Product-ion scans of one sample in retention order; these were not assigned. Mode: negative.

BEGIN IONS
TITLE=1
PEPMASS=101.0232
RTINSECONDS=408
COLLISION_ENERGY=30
59.0124 978
61.2803 899
78.7271 979
93.9945 999
END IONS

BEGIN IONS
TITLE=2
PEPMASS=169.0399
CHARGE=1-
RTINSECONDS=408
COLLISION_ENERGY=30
109.0391 10
169.0400 999
END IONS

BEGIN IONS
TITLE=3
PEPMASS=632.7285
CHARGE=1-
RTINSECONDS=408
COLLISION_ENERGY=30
128.9585 999
212.9205 92
296.8819 199
END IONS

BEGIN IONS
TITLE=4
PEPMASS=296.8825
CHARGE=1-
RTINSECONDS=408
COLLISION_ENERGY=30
128.9585 999
END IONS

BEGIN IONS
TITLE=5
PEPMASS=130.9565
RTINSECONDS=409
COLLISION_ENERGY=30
74.0398 927
107.3455 999
119.5397 924
END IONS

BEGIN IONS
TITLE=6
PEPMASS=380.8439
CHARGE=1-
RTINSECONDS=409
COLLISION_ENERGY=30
128.9585 999
END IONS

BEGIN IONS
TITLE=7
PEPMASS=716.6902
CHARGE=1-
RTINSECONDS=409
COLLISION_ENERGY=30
128.9585 999
212.9209 63
296.8822 252
380.8448 45
END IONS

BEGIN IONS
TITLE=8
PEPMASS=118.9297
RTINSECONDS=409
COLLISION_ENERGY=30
62.5657 999
63.1339 949
69.8062 903
81.9240 791
88.0234 974
END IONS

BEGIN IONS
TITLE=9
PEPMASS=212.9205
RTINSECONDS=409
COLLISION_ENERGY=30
128.9585 999
END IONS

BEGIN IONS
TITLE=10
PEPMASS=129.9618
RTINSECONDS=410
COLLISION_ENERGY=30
65.6105 999
67.0856 995
END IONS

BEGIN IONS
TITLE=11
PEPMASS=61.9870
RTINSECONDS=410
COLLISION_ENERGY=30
61.9870 999
END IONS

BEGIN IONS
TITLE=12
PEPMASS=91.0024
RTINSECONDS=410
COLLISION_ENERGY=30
61.5477 948
65.2048 999
END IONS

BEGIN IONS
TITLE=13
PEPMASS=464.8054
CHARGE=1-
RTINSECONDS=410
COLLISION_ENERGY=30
128.9585 999
212.9205 37
END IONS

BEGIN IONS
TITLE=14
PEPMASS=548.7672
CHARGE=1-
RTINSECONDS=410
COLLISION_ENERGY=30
128.9585 999
212.9205 51
296.8826 69
END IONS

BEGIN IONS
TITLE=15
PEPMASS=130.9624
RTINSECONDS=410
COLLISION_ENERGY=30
83.1505 969
93.0070 908
103.3619 999
END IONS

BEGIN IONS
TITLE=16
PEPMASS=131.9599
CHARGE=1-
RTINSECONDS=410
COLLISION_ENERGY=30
63.2343 908
73.1522 953
102.9394 999
END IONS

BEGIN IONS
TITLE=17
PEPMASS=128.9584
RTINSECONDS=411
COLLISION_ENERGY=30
67.1409 995
67.7813 835
73.9732 999
107.4326 936
END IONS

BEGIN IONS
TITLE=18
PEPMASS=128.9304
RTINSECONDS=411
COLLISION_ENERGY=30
81.8997 999
83.7101 888
101.3086 830
END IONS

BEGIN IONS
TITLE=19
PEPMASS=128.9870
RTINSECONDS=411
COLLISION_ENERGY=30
59.7806 827
62.3278 783
63.4258 842
86.9438 823
101.2698 999
119.6025 814
END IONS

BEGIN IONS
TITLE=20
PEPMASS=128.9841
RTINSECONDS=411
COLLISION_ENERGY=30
62.9942 804
96.6028 999
END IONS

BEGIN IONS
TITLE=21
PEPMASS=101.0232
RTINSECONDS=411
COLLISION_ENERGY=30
52.8276 999
60.1261 880
61.8388 947
66.8607 835
73.0282 972
86.9045 852
END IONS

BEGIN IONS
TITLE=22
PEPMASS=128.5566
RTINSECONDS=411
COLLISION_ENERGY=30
72.5957 759
78.7196 777
126.9367 999
END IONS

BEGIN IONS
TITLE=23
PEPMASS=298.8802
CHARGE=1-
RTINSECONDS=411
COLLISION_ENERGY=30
128.9585 999
130.9561 463
END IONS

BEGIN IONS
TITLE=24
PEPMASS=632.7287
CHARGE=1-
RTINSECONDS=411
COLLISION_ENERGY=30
128.9585 999
212.9204 50
296.8823 110
END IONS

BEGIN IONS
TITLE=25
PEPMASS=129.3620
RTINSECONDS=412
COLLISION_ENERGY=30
63.2003 850
69.0674 999
86.5741 966
88.7469 981
END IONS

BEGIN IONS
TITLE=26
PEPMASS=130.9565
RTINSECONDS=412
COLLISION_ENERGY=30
77.0123 824
90.5647 865
91.0768 949
109.8895 999
112.2123 917
END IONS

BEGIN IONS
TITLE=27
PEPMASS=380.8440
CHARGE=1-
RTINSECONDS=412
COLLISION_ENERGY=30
128.9585 999
END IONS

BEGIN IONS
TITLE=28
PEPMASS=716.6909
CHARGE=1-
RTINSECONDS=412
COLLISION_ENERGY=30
128.9585 999
212.9208 78
296.8824 220
380.8444 37
END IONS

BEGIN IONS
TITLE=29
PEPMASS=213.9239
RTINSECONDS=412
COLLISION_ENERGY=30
128.0349 23
128.9588 98
129.9621 149
130.0863 999
END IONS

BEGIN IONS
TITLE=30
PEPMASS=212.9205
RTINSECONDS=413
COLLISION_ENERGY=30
128.9585 999
END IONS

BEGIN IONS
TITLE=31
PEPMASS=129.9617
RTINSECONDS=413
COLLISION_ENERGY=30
66.8231 922
80.9620 999
END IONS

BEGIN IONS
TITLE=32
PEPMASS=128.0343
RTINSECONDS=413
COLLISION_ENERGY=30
50.9715 19
128.0342 999
END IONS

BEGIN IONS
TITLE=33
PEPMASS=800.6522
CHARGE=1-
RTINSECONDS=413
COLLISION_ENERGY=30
128.9585 999
212.9207 93
296.8824 332
380.8451 128
END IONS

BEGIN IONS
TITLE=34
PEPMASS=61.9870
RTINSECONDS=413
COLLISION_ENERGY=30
61.9870 999
END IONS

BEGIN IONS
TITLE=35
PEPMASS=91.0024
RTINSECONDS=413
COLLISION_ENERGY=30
57.7826 920
71.0713 999
86.4938 871
END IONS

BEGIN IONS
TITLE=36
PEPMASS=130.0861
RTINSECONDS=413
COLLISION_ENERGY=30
51.5873 28
70.5354 24
73.1052 27
115.5923 28
130.0864 999
END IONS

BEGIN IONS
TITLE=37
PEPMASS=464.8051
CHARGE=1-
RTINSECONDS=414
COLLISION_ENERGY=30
128.9585 999
212.9206 42
END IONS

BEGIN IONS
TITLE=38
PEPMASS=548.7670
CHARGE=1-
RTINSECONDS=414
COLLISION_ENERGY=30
128.9585 999
212.9207 76
296.8822 74
END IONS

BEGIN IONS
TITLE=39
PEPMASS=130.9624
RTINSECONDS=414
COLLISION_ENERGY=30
50.3693 793
57.8277 848
70.1686 830
76.1718 971
88.6467 999
105.3886 869
117.6260 847
END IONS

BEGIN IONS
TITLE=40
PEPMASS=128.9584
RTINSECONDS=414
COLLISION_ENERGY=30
50.7689 971
75.6766 999
93.3905 990
96.7399 955
98.7558 960
117.5066 991
END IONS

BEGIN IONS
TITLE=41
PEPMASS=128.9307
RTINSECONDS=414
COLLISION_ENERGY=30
53.4795 754
55.8442 869
58.0067 784
74.4699 847
110.4375 907
117.5504 944
126.1163 999
END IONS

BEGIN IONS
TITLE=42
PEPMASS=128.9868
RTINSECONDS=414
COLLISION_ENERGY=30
50.8200 760
54.8404 773
55.6432 749
56.6813 733
58.7007 719
61.5512 742
71.4642 868
78.1902 999
84.9154 868
END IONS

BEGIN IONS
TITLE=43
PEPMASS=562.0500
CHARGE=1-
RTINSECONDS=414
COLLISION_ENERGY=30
74.9899 130
79.9562 111
95.9511 395
96.9589 844
134.9158 43
166.8928 29
174.0812 27
187.8715 25
212.7561 316
335.0114 33
353.9879 50
394.7636 30
414.0895 258
478.0883 999
END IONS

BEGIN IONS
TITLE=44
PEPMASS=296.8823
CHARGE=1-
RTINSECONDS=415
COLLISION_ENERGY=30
128.9585 999
END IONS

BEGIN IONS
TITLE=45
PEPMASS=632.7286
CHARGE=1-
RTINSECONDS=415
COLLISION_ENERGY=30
128.9585 999
212.9207 57
296.8823 125
END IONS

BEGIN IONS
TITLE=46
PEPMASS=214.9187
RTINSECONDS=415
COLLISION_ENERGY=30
94.1121 26
128.9585 999
130.9563 859
131.0898 49
END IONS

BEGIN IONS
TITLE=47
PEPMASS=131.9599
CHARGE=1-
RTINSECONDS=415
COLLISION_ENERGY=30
51.6138 948
57.6355 999
59.4718 986
69.4055 832
78.6415 890
97.3560 906
106.3271 920
END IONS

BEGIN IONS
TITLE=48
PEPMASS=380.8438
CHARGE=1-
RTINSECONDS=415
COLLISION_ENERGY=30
128.9585 999
END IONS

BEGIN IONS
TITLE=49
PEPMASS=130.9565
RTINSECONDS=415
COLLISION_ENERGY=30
55.7525 821
67.8694 822
81.6451 978
101.2386 899
101.3547 927
102.0580 791
119.8669 999
END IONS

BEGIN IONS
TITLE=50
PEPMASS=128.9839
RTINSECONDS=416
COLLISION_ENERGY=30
52.2247 970
89.3997 999
89.8087 997
END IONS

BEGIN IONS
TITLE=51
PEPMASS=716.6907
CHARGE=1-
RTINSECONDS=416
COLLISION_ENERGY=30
128.9585 999
212.9205 91
296.8824 247
380.8444 45
END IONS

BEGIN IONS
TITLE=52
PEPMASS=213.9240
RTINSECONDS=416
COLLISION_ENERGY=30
56.0108 46
128.9585 112
129.9618 264
130.0864 999
END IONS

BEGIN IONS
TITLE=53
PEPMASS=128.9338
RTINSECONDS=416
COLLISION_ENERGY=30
62.2672 840
80.2080 999
90.4447 909
END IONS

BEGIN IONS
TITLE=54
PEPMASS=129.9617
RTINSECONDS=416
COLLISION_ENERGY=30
58.9366 761
79.4664 966
104.3961 999
END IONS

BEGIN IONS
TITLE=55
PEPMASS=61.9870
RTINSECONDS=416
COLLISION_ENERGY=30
61.9870 999
END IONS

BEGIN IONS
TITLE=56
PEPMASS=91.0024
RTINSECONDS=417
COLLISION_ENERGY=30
53.9450 644
80.7319 999
81.5025 772
86.3093 949
END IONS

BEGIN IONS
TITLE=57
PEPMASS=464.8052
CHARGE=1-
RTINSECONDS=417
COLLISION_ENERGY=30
128.9585 999
212.7757 54
212.9207 36
END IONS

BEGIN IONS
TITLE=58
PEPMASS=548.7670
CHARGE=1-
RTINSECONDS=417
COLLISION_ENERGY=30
128.9585 999
212.9196 65
296.8823 99
END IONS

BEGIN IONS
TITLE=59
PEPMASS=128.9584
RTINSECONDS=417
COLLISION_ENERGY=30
63.9173 818
82.9359 798
83.1870 999
END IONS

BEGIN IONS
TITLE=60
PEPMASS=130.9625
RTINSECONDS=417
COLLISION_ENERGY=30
76.0141 999
84.4225 733
END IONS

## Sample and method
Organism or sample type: Arabidopsis thaliana
Mass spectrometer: Thermo Q Exactive HF hybrid Orbitrap
Material: plant tissue
Method: HILIC amide, negative mode
Data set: Arabidopsis Nit1 knockout metabolomics
